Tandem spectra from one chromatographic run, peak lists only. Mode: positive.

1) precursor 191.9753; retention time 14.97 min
'88.9536': 32; '105.0456': 16
'108.9617': 19; '132.9604': 36
'144.9803': 16; '148.9760': 19
'149.0128': 18; '150.9415': 22
'150.9706': 58; '157.9790': 19
'162.9899': 17; '164.9852': 100
'168.9563': 17; '169.9589': 19
'169.9808': 16; '170.9106': 28
'171.9928': 27; '191.9758': 19

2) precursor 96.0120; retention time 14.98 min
'76.9336': 7; '77.0002': 5
'78.0013': 17; '84.0166': 4
'85.0060': 3; '86.0068': 36
'86.0780': 3; '87.0056': 100
'90.9485': 9; '94.0108': 5
'94.0655': 3; '96.0104': 36

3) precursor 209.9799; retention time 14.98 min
'74.9346': 12; '84.9609': 100
'89.0582': 18; '90.9441': 11
'102.9692': 25; '121.9589': 11
'125.9856': 26; '127.9572': 12
'139.9884': 11; '143.9996': 36
'145.0011': 10; '146.9662': 12
'150.0672': 11; '163.9749': 33
'173.8862': 12; '178.9304': 17
'189.9831': 11; '206.9850': 11

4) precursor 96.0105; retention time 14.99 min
'75.0100': 3; '78.0006': 11
'82.9966': 3; '83.0379': 3
'85.0089': 4; '86.0082': 25
'87.0048': 100; '88.9523': 4
'89.9446': 3; '90.9486': 12
'94.0669': 2; '96.0099': 38

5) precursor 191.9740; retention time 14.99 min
'90.9488': 62; '97.9722': 21
'113.9637': 30; '131.0015': 20
'132.9585': 26; '142.9569': 24
'144.9806': 26; '146.9809': 23
'148.9897': 68; '149.9575': 37
'150.9690': 100; '158.9386': 23
'159.9636': 31; '162.9734': 20
'164.9879': 81; '167.9666': 19
'171.9914': 23; '173.9875': 54

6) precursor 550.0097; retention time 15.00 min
'74.9336': 5; '113.9659': 5
'115.9611': 20; '133.9671': 14
'352.8613': 4; '503.2942': 5
'517.9929': 5; '526.0042': 7
'526.9917': 100; '527.4961': 29
'527.9926': 14; '529.5043': 4
'537.5104': 4; '538.4481': 6
'538.5012': 73; '539.0032': 27
'539.5052': 10; '540.0073': 5

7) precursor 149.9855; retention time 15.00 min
'86.9892': 16; '90.9476': 34
'99.9518': 16; '107.9522': 15
'113.9616': 21; '122.9697': 33
'125.9655': 18; '126.9742': 100
'127.9713': 32; '128.9842': 15
'132.9597': 39; '133.0317': 31
'138.9581': 18; '140.9520': 64
'140.9721': 17; '141.9536': 58
'147.0848': 18; '148.0986': 17

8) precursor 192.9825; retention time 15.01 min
'88.9578': 13; '90.9487': 32
'100.9426': 18; '100.9705': 10
'102.9467': 12; '132.9590': 36
'148.9753': 16; '149.9633': 31
'153.9813': 16; '155.9744': 11
'164.9847': 100; '167.9533': 11
'167.9764': 14; '168.9801': 14
'171.9909': 59; '173.9850': 18
'174.9814': 11; '192.9835': 11

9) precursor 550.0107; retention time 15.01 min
'113.9627': 4; '115.9604': 11
'133.9700': 15; '453.9424': 4
'517.9664': 4; '525.9957': 7
'526.5122': 5; '526.9943': 100
'527.4898': 14; '528.0055': 5
'530.0020': 5; '531.5053': 3
'537.5083': 5; '537.5612': 4
'538.5021': 88; '539.0007': 16
'539.5004': 6; '545.9426': 4

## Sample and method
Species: Mus musculus
Mass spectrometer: Bruker impact HD (Q-TOF)
Preparation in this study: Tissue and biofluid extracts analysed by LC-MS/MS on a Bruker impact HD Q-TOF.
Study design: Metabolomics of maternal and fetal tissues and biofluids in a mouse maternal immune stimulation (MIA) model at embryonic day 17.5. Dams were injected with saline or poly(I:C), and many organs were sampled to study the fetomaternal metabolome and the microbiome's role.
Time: embryonic day 17.5
Title: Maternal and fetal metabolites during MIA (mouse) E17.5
